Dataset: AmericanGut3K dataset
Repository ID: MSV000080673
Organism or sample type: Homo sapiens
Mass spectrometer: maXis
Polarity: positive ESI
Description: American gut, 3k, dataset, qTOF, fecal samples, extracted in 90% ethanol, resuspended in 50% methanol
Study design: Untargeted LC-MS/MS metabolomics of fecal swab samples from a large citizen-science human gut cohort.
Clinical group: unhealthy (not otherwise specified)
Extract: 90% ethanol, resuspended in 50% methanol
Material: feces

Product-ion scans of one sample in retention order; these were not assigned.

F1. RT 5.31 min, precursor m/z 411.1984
mz,intensity
107.0798,2
119.0850,4
149.1308,11
161.1333,2
192.0105,2
284.0591,2
291.1584,4
329.1976,2
349.2016,3
351.1795,18
369.1424,2
373.1464,2
409.2151,7
411.2015,100

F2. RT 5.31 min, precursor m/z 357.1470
mz,intensity
85.0270,15
92.0576,11
121.0997,8
195.1840,8
212.1870,9
243.8223,8
282.7198,6
295.1472,6
314.1902,8
320.1116,8
323.8604,6
349.1750,8
355.2345,9
357.1453,100

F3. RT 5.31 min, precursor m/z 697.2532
mz,intensity
143.0851,10
231.1189,12
251.0168,11
348.1717,12
349.8621,10
449.2057,10
496.2434,11
521.2100,10
637.2919,11
639.2353,13
649.6106,9
693.4423,11
694.4327,29
697.2506,100

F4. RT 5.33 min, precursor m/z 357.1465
mz,intensity
85.0259,16
91.0513,11
97.1020,23
99.9855,8
159.0082,9
177.1659,9
229.9649,12
237.0255,10
278.0779,9
297.2064,29
314.1901,22
323.9243,9
341.2597,9
357.1463,100

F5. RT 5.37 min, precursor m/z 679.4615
mz,intensity
239.1646,2
335.1657,2
351.1270,3
352.2185,2
501.3645,3
502.3482,2
588.6404,2
658.2704,2
676.3699,3
676.5057,3
677.2977,2
677.3669,5
677.4163,4
679.4640,100

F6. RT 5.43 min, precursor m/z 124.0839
mz,intensity
123.0929,14
124.0374,10
124.0854,100

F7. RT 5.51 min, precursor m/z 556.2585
mz,intensity
158.0783,25
306.1276,10
357.1400,10
377.7029,10
388.1707,11
437.2249,48
463.2058,100
464.2083,24
471.1885,15
516.9963,11
540.0728,10
553.1971,10
553.2570,14
556.2636,24

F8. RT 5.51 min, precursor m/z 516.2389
mz,intensity
235.0840,7
238.1074,15
250.1014,58
251.1076,12
276.1105,15
292.1537,9
320.1043,9
336.1407,8
354.1422,29
396.1955,100
397.2024,29
422.1675,22
424.1719,7
516.2322,25

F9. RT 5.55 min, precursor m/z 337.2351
mz,intensity
125.0195,3
155.1032,3
165.0681,3
195.1250,4
225.1127,3
232.8694,3
235.1674,3
241.0231,6
249.1886,4
277.1809,2
280.1686,4
300.0759,3
335.2083,3
337.2331,100

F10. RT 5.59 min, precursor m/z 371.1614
mz,intensity
133.0885,10
137.0094,8
187.0723,5
200.0438,9
265.2057,5
311.2822,6
328.2047,5
329.9527,12
346.2031,5
347.1491,5
356.2317,8
369.2805,15
371.1611,100

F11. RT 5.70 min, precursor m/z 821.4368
mz,intensity
165.0899,20
166.0882,24
291.2326,14
355.8938,12
431.3842,16
469.3600,38
470.3486,13
471.1415,13
493.1552,11
597.6270,11
627.3813,18
628.3907,12
645.3982,27
821.4349,100

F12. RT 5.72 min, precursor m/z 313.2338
mz,intensity
93.0671,8
95.0149,11
99.0781,8
124.9472,9
137.0617,9
150.0395,9
169.1570,10
187.1146,11
235.9073,8
240.0469,8
276.1961,17
293.2077,25
294.2112,27
313.2331,100

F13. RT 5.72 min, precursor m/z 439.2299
mz,intensity
93.0680,10
113.0871,7
121.1041,7
144.0796,8
265.1676,8
319.1827,22
357.2282,9
373.1627,8
377.2697,10
379.2121,19
413.6869,11
424.3431,10
437.2531,21
439.2244,100

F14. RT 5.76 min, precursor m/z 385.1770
mz,intensity
91.0519,6
115.9374,10
149.1223,8
176.0244,6
231.0886,4
301.2206,5
342.2169,4
344.6862,10
360.2281,6
361.2116,5
383.1471,7
383.2531,12
385.1791,100

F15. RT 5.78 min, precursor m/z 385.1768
mz,intensity
83.0805,7
99.0388,7
133.0929,6
138.9898,5
178.9681,11
324.1963,6
364.9880,5
383.2533,7
383.3181,17
385.1786,100

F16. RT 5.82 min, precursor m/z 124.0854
mz,intensity
90.9451,4
105.0437,6
113.9565,5
124.0862,100

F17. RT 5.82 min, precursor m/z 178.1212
mz,intensity
119.0497,12
134.0743,4
136.0876,5
178.1204,100

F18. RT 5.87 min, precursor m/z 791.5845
mz,intensity
101.0937,42
132.0882,44
176.1403,38
221.1391,46
381.1155,52
397.1291,59
455.1872,54
463.0195,46
633.0267,44
675.5200,58
693.4840,46
707.9786,42
781.9288,51
791.5948,100

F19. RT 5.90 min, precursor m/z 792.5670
mz,intensity
89.0621,42
132.0602,39
133.0654,40
175.1296,41
252.2246,45
257.0955,36
405.2481,60
465.3405,34
539.2980,36
725.9996,35
764.9435,39
789.4396,34
790.5911,100
792.5689,48

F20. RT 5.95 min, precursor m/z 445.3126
mz,intensity
81.0701,3
119.0872,5
121.0603,2
137.0597,2
147.1128,2
165.0887,14
166.0926,2
203.1746,3
254.9960,2
266.0759,2
283.0363,2
385.1805,7
434.6640,2
445.3138,100

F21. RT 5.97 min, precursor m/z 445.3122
mz,intensity
101.0629,4
147.1127,7
165.0889,27
196.0890,3
244.9812,7
249.1834,4
287.2393,3
365.1462,3
383.1643,3
385.1779,5
411.0991,3
426.1465,5
443.1404,3
445.3139,100

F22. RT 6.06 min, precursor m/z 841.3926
mz,intensity
116.0671,6
128.0596,6
131.0799,6
385.1729,10
546.9319,10
588.1193,9
659.3162,10
661.3928,7
781.3565,22
781.4181,10
833.9017,7
838.4731,7
839.4034,35
841.3843,100

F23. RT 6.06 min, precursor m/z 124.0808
mz,intensity
99.9461,100
113.9630,72

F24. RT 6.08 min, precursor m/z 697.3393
mz,intensity
95.0863,9
123.1139,9
388.9469,10
395.2634,15
455.2765,13
517.2876,10
577.2854,10
609.2268,13
635.3451,9
637.3105,31
638.3203,19
638.3556,10
695.3629,50
697.3450,100

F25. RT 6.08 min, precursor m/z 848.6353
mz,intensity
117.0904,26
133.0978,19
146.0911,17
175.1260,25
199.1444,15
284.9580,15
367.2745,15
385.1770,15
455.2733,20
533.9841,18
644.0132,16
701.0317,17
831.6659,15
848.6356,100

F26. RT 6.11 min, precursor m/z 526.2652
mz,intensity
133.0984,38
147.1154,38
159.1245,26
161.1331,23
203.1787,100
204.1816,29
229.1968,32
345.2034,49
380.1737,20
405.2112,39
430.1770,26
465.2364,41
466.2476,23
524.2812,28

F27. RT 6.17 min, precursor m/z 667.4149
mz,intensity
89.0587,91
133.0832,73
165.0925,27
166.0874,36
177.1111,98
221.1320,36
247.2085,25
254.1419,31
291.2318,30
660.0778,44
661.4130,43
665.4342,85
665.7633,82
667.4099,100

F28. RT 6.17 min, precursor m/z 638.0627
mz,intensity
85.0991,43
89.0599,73
102.0675,35
117.0906,33
121.0613,38
133.0840,49
144.0773,29
147.0785,23
166.0954,26
177.1130,71
232.1323,26
635.4298,27
636.3893,26
638.0601,100

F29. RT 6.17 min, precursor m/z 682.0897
mz,intensity
124.0853,46
133.0833,100
144.0768,81
166.0874,45
177.1093,49
210.1140,47
254.1336,41
291.2282,59
385.1753,53
674.4222,84
676.4166,43
679.1198,61
680.0873,64
680.4350,71

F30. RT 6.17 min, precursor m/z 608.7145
mz,intensity
89.0607,38
121.0648,56
124.0781,64
133.0871,67
147.0842,25
161.1169,35
166.0896,27
175.0931,26
177.1096,45
232.1310,34
276.1541,29
311.2007,30
606.7216,37
608.7120,100

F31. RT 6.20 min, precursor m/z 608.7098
mz,intensity
89.0583,57
133.0851,100
144.0741,31
177.1107,83
188.1040,26
199.1237,28
210.1143,34
221.1380,26
291.2320,30
355.2252,25
407.2031,31
606.7162,25
607.0523,25
608.7059,84

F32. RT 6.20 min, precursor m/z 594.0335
mz,intensity
85.0991,37
89.0585,79
121.0629,38
133.0836,100
144.0774,37
166.0895,39
177.1117,53
210.1147,52
232.1312,31
276.1551,39
586.3779,46
588.0225,31
592.0486,35
594.0311,80

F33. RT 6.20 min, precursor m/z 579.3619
mz,intensity
85.0994,57
89.0579,94
121.0638,46
133.0853,100
166.0914,53
177.1115,82
188.1012,39
221.1393,54
243.1495,34
291.2352,40
333.2180,39
451.2327,47
577.7086,38
579.3550,83

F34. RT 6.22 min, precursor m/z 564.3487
mz,intensity
85.0998,48
89.0589,100
121.0620,24
133.0846,98
144.0781,43
155.0971,22
166.0904,19
177.1100,41
188.1053,31
247.2060,20
291.2307,28
333.2130,29
451.2217,19
558.6696,32

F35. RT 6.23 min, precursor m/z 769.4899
mz,intensity
87.0425,11
89.0581,25
133.0844,46
177.1109,20
221.1359,11
232.1408,9
247.2012,18
265.1628,14
291.2314,15
335.2669,10
766.5076,54
767.0104,58
767.5147,31
769.4878,100

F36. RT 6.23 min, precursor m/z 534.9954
mz,intensity
85.1010,64
89.0574,82
127.1443,46
133.0840,100
166.0888,33
177.1089,63
188.1001,69
210.1110,48
232.1278,60
254.1388,34
291.2328,45
407.2032,58
451.2350,41
534.9916,45

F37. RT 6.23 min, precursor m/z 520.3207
mz,intensity
85.1008,59
89.0574,100
102.0679,34
121.0637,37
124.0773,33
133.0837,47
134.0840,31
144.0791,58
177.1146,40
210.1137,44
232.1287,62
311.2055,38
451.2225,40
514.9781,47

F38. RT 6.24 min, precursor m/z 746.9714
mz,intensity
89.0590,15
121.0635,14
133.0839,21
144.0767,11
177.1087,19
199.1224,10
243.1509,7
247.2046,18
291.2325,11
407.2083,10
735.9741,7
744.4974,30
744.9990,24
746.9742,100

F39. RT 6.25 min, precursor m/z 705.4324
mz,intensity
89.0575,17
133.0850,16
144.0751,6
177.1110,8
243.1526,6
247.2043,6
287.1778,7
291.2307,10
335.2578,6
694.4229,5
694.9268,5
702.9460,58
703.4480,38
705.4256,100

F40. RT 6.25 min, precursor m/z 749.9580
mz,intensity
89.0585,18
133.0845,19
177.1107,11
199.1240,6
221.1390,11
247.2069,10
706.8961,6
738.4446,6
738.9774,7
739.4651,6
746.9740,75
747.4735,67
747.9745,33
749.9518,100

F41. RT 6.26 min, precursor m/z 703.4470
mz,intensity
89.0593,55
121.0633,23
133.0856,52
165.0889,14
177.1112,36
247.2033,14
291.2306,26
691.9466,15
692.4604,14
694.4365,23
694.9263,22
700.4691,40
700.9661,30
703.4447,100

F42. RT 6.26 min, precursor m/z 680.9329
mz,intensity
89.0583,44
121.0639,16
133.0838,42
177.1114,24
199.1203,10
221.1356,16
243.1490,12
291.2295,23
363.1674,8
672.4142,16
673.4244,13
678.4483,24
678.9510,20
680.9313,100

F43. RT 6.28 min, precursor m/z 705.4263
mz,intensity
87.0399,4
89.0578,20
133.0845,7
144.0741,4
165.0896,7
177.1112,11
247.2024,12
276.1507,4
287.1855,5
291.2335,5
495.2553,5
702.9445,53
703.4492,39
705.4225,100

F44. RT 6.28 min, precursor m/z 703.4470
mz,intensity
80.0542,8
89.0583,16
133.0841,39
177.1118,14
221.1397,14
247.2041,17
291.2336,15
407.2198,9
694.4345,12
700.4707,23
700.9706,36
701.4009,9
701.4772,8
703.4482,100

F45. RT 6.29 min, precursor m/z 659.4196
mz,intensity
89.0593,69
121.0632,25
133.0837,79
177.1092,44
247.2039,24
335.2591,16
648.4276,18
650.4032,16
650.9117,22
656.4395,50
656.4856,20
656.9422,31
657.4484,18
659.4211,100

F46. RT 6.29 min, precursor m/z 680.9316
mz,intensity
85.1006,9
89.0582,25
133.0844,34
144.0739,13
177.1119,15
247.2068,20
291.2264,17
335.2553,11
669.9349,16
672.4208,12
678.4110,8
678.4617,25
678.9503,18
680.9301,100

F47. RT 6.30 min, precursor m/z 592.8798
mz,intensity
89.0588,53
121.0660,21
124.0782,22
133.0841,30
165.0904,33
210.1145,27
221.1338,30
243.1486,25
298.1714,22
521.3030,25
582.4022,34
584.3653,30
584.8649,51
592.8809,100

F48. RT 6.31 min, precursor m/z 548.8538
mz,intensity
85.0992,61
89.0585,100
133.0836,64
147.0793,37
177.1092,79
188.1017,70
209.1137,32
247.2014,43
291.2284,38
311.2068,42
538.3756,40
540.3370,97
540.8367,33
548.8532,94

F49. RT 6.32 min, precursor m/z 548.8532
mz,intensity
89.0566,49
121.0646,46
127.1428,43
133.0845,66
155.0971,46
177.1109,53
221.1366,42
247.2062,35
291.2293,31
477.2730,51
493.2851,35
540.3354,76
546.3762,35
548.8540,100

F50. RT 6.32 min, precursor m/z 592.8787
mz,intensity
89.0579,50
133.0849,64
155.0970,18
247.2036,25
276.1588,14
291.2332,24
355.2197,15
419.7303,15
451.2317,15
518.8201,17
521.2957,15
584.3707,22
590.4066,18
592.8757,100

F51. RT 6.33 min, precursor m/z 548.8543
mz,intensity
85.0997,55
89.0595,100
133.0856,64
144.0726,49
147.0795,38
177.1103,70
178.1150,50
210.1136,59
247.2071,39
471.2887,40
477.7655,61
491.2923,39
540.3440,56
540.8325,66

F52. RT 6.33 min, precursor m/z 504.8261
mz,intensity
85.0988,36
89.0578,100
90.0601,38
121.0607,52
127.1475,36
133.0853,89
177.1085,38
266.1842,33
271.1517,36
291.2302,42
359.2102,52
433.2404,82
493.8462,39
496.3146,39

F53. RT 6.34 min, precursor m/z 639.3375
mz,intensity
89.0582,24
133.0827,11
147.0770,11
177.1142,10
291.2253,8
399.2534,11
459.2688,14
519.2947,22
579.3065,19
630.0518,8
636.9025,28
637.3493,19
637.4099,26
639.3422,100

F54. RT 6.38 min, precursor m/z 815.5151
mz,intensity
133.0830,2
184.0730,3
247.2014,2
375.2064,2
471.1035,2
729.4001,2
811.4044,3
811.5579,6
812.4100,2
812.5643,5
813.0046,2
813.4299,2
813.5093,2
815.5126,100

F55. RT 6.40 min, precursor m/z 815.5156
mz,intensity
184.0711,9
463.2559,5
523.2629,3
742.9545,3
751.4037,4
801.4297,3
810.4476,3
811.4182,8
811.4827,4
811.5547,5
812.0051,5
812.4167,8
812.5828,3
815.5127,100

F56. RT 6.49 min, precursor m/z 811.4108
mz,intensity
169.1025,9
175.1508,7
184.0741,11
511.3069,11
571.3225,8
572.3328,13
631.3512,10
691.3688,19
749.4077,9
751.3784,24
752.3996,9
753.3918,9
809.4284,25
811.4097,100

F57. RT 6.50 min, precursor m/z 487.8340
mz,intensity
80.0498,34
89.0571,40
133.0818,70
166.0896,100
177.1063,42
188.1015,44
232.1275,36
291.2258,46
303.7281,54
325.2481,34
359.2065,41
479.3257,92
485.3473,37
487.8353,78

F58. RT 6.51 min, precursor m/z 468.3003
mz,intensity
89.0576,11
133.0828,28
144.0750,5
166.0871,8
169.1916,6
177.1091,12
188.1034,13
299.8390,6
329.1812,6
373.2167,13
457.3123,6
465.3110,6
466.3029,6
468.2980,100

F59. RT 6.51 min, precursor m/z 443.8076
mz,intensity
85.0998,28
89.0616,66
90.0609,28
133.0849,77
177.1135,75
188.0854,40
195.1264,31
276.1609,31
289.9446,28
338.7430,28
418.9848,29
435.2988,35
435.7969,100
441.3269,39

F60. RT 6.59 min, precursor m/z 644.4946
mz,intensity
89.0580,19
99.1144,6
133.0838,24
137.1058,5
177.1110,16
213.2246,11
581.3213,5
627.4677,25
628.4723,7
641.3394,6
641.3832,16
641.4476,7
642.3784,4
644.4979,100

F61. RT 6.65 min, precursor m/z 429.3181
mz,intensity
84.0785,1
89.0625,1
91.0621,1
104.0457,1
125.0896,1
133.0809,1
134.0698,1
165.0920,10
168.0365,1
205.1255,1
206.1207,1
319.8580,1
425.0137,1
429.3165,100

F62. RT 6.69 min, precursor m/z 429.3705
mz,intensity
86.0320,17
122.1016,10
136.0070,10
165.0892,100
166.0932,20
168.0351,11
177.0914,11
186.1253,15
205.1238,9
228.0879,11
324.3285,10
327.2555,9
344.9796,13
371.1444,16

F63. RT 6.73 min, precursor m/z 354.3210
mz,intensity
78.0049,9
80.9478,11
107.0821,9
129.0521,11
265.2172,9
295.2762,12
312.9875,11
313.2878,15
314.3046,13
331.3024,100
332.2999,12
332.3987,9
333.2940,12
354.3190,27

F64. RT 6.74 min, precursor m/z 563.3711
mz,intensity
89.0578,19
114.1381,10
121.0615,8
133.0837,18
177.1079,10
179.1136,8
232.1252,8
260.2428,10
276.1528,8
287.1910,8
461.2678,9
552.8589,9
561.3752,11
563.3632,100

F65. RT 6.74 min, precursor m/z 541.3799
mz,intensity
85.1017,42
90.0662,69
124.0827,75
133.0871,43
177.1076,42
199.1227,83
232.1322,49
411.2860,40
439.2396,45
475.2544,47
530.3594,74
530.8629,70
538.8800,73
539.3760,100

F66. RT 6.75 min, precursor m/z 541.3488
mz,intensity
117.0908,10
133.0879,19
166.0902,7
177.1130,12
245.2204,7
271.2630,7
283.1697,9
301.7238,14
483.3005,7
530.3594,12
530.8627,22
538.8824,13
539.3650,9
541.3472,100

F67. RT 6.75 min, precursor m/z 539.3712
mz,intensity
87.0458,29
89.0599,100
91.0636,26
99.1137,29
125.1195,27
133.0857,73
177.1112,98
179.1017,25
189.1050,31
199.1223,25
333.1886,31
387.2511,27
439.2590,42
530.3654,74

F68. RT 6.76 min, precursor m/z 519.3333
mz,intensity
89.0578,10
117.0934,5
133.0839,8
144.0787,6
166.0907,4
177.1097,9
221.1329,5
232.1243,6
276.1649,3
508.3362,8
508.8438,5
516.8544,7
517.3599,8
519.3339,100

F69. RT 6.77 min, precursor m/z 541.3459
mz,intensity
89.0544,12
99.1126,7
133.0864,16
177.1052,11
232.1284,7
289.1736,7
301.2267,10
421.2282,8
506.2417,7
530.4465,10
530.8505,8
538.8673,10
539.3714,10
541.3465,100

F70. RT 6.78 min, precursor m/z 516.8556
mz,intensity
81.0285,48
89.0586,100
117.0882,70
133.0850,30
144.0743,48
175.1294,58
178.9462,43
221.1378,38
233.1711,37
406.7520,27
506.3582,34
508.3452,56
508.7740,29
508.8371,81

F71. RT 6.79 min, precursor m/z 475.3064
mz,intensity
85.1024,4
89.0579,21
99.1147,8
133.0847,15
155.0984,5
166.0900,5
177.1121,10
188.1011,7
199.1263,5
210.1223,4
373.2124,12
419.2384,4
464.3188,8
475.3062,100

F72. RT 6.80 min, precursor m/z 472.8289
mz,intensity
85.0983,16
89.0579,100
90.0635,15
144.0766,16
188.1003,37
210.1180,19
221.1384,15
232.1270,21
251.0408,19
254.1396,41
279.7105,18
373.2201,27
464.3148,34
464.8131,20

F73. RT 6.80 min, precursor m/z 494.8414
mz,intensity
85.0988,21
89.0583,100
133.0835,75
144.0718,21
178.1116,26
188.1012,34
297.8131,22
333.1906,32
375.2486,23
376.2579,26
486.3373,30
486.8257,28
487.3301,32
494.8358,40

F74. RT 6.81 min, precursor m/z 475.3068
mz,intensity
89.0583,8
133.0809,4
144.0745,8
177.1117,6
188.1011,7
210.1180,6
232.1215,6
251.0518,6
307.1127,5
363.1749,9
373.2174,9
420.2428,4
464.3127,8
475.3075,100

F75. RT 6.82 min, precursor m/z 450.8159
mz,intensity
89.0578,100
114.9640,29
133.0864,46
155.0971,26
166.0731,26
177.1109,71
188.1036,74
210.1193,67
232.1309,43
254.1370,27
351.1911,37
351.7102,29
442.3043,50
450.8193,41

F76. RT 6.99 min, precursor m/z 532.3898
mz,intensity
115.0775,7
117.0898,59
153.0593,8
175.1284,23
215.1538,7
226.9505,8
233.1810,21
235.1995,10
243.7290,10
421.9886,8
466.3575,9
483.3446,9
529.4049,8
532.3917,100

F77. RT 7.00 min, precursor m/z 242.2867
mz,intensity
85.1008,51
86.1029,62
99.1160,69
107.9670,73
143.0689,69
144.1367,44
146.0786,47
149.0761,42
208.7873,100

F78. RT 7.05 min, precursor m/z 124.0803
mz,intensity
83.0613,100

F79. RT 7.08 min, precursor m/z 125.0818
mz,intensity
85.0378,29
125.0840,100

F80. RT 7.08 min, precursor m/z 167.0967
mz,intensity
82.0666,7
124.0854,100
150.0663,7
167.0984,5

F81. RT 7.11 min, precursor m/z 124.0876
mz,intensity
79.0530,2
83.0586,5
124.0858,100

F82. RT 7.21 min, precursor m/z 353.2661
mz,intensity
75.0229,11
77.0035,10
93.0381,8
124.0803,8
131.0841,8
145.1031,13
149.1283,8
161.0979,7
313.2908,25
314.2951,7
327.1592,7
331.3046,100
332.3091,18
338.3425,16

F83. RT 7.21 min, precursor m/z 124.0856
mz,intensity
83.0570,8
107.0572,3
108.0660,3
113.9621,4
124.0856,100

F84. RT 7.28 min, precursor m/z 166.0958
mz,intensity
124.0863,80
125.0835,7
126.0641,7
148.0823,12
151.0103,6
166.0963,100

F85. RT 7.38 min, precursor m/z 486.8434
mz,intensity
89.0594,100
97.0966,61
127.1492,59
131.0691,65
176.1382,56
264.1710,87
373.2150,100
373.7137,65
374.7082,59
375.1947,80
419.2297,61
467.3401,61
478.3184,57
478.8439,76

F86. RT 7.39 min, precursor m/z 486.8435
mz,intensity
85.0991,53
87.0396,32
89.0583,95
133.0861,100
155.0968,40
177.1114,56
188.0991,49
210.1138,45
254.1467,54
281.2955,34
373.7269,38
374.2179,40
478.3342,48
478.8267,46

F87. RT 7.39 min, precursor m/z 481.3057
mz,intensity
81.0314,10
90.0654,12
121.0816,11
177.1108,13
206.0887,9
210.1203,11
213.0661,10
221.1359,15
283.2645,8
297.1450,8
373.2124,13
377.2266,8
442.2500,7
481.3073,100

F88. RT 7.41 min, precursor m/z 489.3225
mz,intensity
133.0832,14
134.0860,4
144.0772,9
163.1338,5
166.0895,11
168.0322,4
177.1113,5
254.1435,8
271.2030,5
337.7509,4
373.7878,4
487.3185,12
487.3597,13
489.3231,100

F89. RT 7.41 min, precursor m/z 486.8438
mz,intensity
80.0539,51
89.0589,59
162.9076,36
177.1113,69
254.1503,38
266.8371,36
299.3040,55
315.2383,37
318.7043,48
329.1980,55
373.2096,49
478.2881,45
478.3356,100
479.3203,63

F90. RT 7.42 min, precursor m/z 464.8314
mz,intensity
99.0766,32
117.0864,66
127.1422,36
133.0854,100
144.0745,41
166.0886,61
231.0594,40
232.1266,42
259.1134,29
315.7406,40
351.1983,29
351.7027,32
447.2785,32
456.8293,35

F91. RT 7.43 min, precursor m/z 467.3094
mz,intensity
85.0988,6
89.0580,16
133.0847,11
144.0766,9
177.1107,9
188.1036,7
210.1131,7
232.1277,5
235.9559,4
315.2271,5
347.2182,6
351.2088,16
456.3050,12
467.3121,100
